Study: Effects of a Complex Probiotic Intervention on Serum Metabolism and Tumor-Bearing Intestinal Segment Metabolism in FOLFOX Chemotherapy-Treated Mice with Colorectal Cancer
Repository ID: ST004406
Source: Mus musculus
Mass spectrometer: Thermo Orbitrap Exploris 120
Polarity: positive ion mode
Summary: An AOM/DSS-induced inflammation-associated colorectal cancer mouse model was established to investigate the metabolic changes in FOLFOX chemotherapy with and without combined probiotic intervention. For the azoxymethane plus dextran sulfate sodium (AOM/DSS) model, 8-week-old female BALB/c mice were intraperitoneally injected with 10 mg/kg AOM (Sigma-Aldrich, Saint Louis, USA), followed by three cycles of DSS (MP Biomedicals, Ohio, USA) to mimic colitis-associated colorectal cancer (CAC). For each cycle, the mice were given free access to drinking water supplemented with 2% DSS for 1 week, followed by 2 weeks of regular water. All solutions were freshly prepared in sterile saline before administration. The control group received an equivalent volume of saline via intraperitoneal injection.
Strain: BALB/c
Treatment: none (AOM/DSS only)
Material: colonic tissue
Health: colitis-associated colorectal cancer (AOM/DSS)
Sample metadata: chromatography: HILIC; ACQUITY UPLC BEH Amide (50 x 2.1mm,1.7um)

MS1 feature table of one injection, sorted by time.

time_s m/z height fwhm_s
208 248.149 3.9e5 10
208 362.974 3.7e5 3
208 159.996 3.6e5 4
208 428.946 3.4e5 3
208 176.103 9.6e5 5
208 76.039 8.5e5 5
208 274.140 6.6e5 4
208 347.204 4.7e5 14
208 286.187 4.2e5 7
208 201.123 3.3e5 5
208 157.097 3.3e5 4
208 443.184 3.0e5 3
208 196.097 3.0e5 4
208 236.139 3.0e5 7
209 121.079 3.2e6 3
209 190.144 2.9e6 4
209 126.102 2.5e6 9
209 281.149 2.3e6 3
209 213.098 2.0e6 13
209 99.055 1.5e6 3
209 243.109 1.3e6 13
209 131.081 1.1e6 4
209 160.097 9.3e5 11
209 246.119 8.9e5 3
209 130.097 7.8e5 11
209 332.193 6.8e5 3
209 85.132 6.6e5 12
209 260.171 4.5e5 11
209 125.082 4.4e5 5
209 464.262 4.1e5 3
209 303.177 4.0e5 8
209 311.160 3.7e5 3
209 389.214 3.2e5 3
209 70.065 3.1e5 10
209 319.151 3.1e5 7
210 230.084 1.1e6 3
210 142.134 9.5e5 7
210 190.993 6.9e5 3
210 119.118 6.8e5 11
210 97.076 6.2e5 14
210 74.060 4.5e5 10
210 156.102 3.6e5 3
210 157.083 3.2e5 13
210 146.165 3.2e6 10
210 231.145 2.4e6 3
210 166.053 1.7e6 4
210 246.108 1.6e6 4
210 72.081 1.1e6 11
210 224.092 9.0e5 3
210 168.065 7.8e5 3
210 270.156 6.6e5 5
210 212.974 5.7e5 3
210 216.145 5.2e5 3
210 220.092 5.2e5 3
210 384.150 5.2e5 9
210 242.075 4.0e5 3
210 146.980 3.7e5 13
210 189.179 3.3e5 14
210 264.057 3.2e5 2
210 218.139 3.0e5 7
211 120.065 3.0e6 9
211 288.166 1.8e6 3
211 284.160 1.2e6 4
211 124.087 9.9e5 5
211 206.048 9.4e5 3
211 89.107 8.9e5 11
211 273.181 5.9e5 4
211 230.124 5.2e5 9
211 247.166 4.3e5 3
211 120.106 3.9e5 15
211 199.119 3.4e5 5
211 184.920 3.1e5 5
212 230.113 3.7e6 3
212 215.139 3.3e6 4
212 310.113 2.7e6 3
212 354.077 2.6e6 3
212 306.159 2.2e6 4
212 274.092 2.1e6 3
212 255.145 2.1e6 3
212 253.015 1.9e6 3
212 174.087 1.8e6 9
212 275.135 1.5e6 3
212 234.133 1.4e6 3
212 116.070 1.3e6 10
212 292.102 1.3e6 3
212 289.187 1.1e6 11
212 232.165 1.0e6 10
212 202.107 8.2e5 3
212 158.092 7.9e5 3
212 257.124 7.2e5 10
212 198.112 7.1e5 3
212 318.986 7.1e5 2
212 128.071 6.9e5 8
212 379.007 6.7e5 2
212 175.108 5.9e5 5
212 297.117 5.2e5 3
212 190.119 3.8e5 8
212 160.108 4.0e6 3
212 213.022 1.9e6 3
212 375.235 1.6e6 3
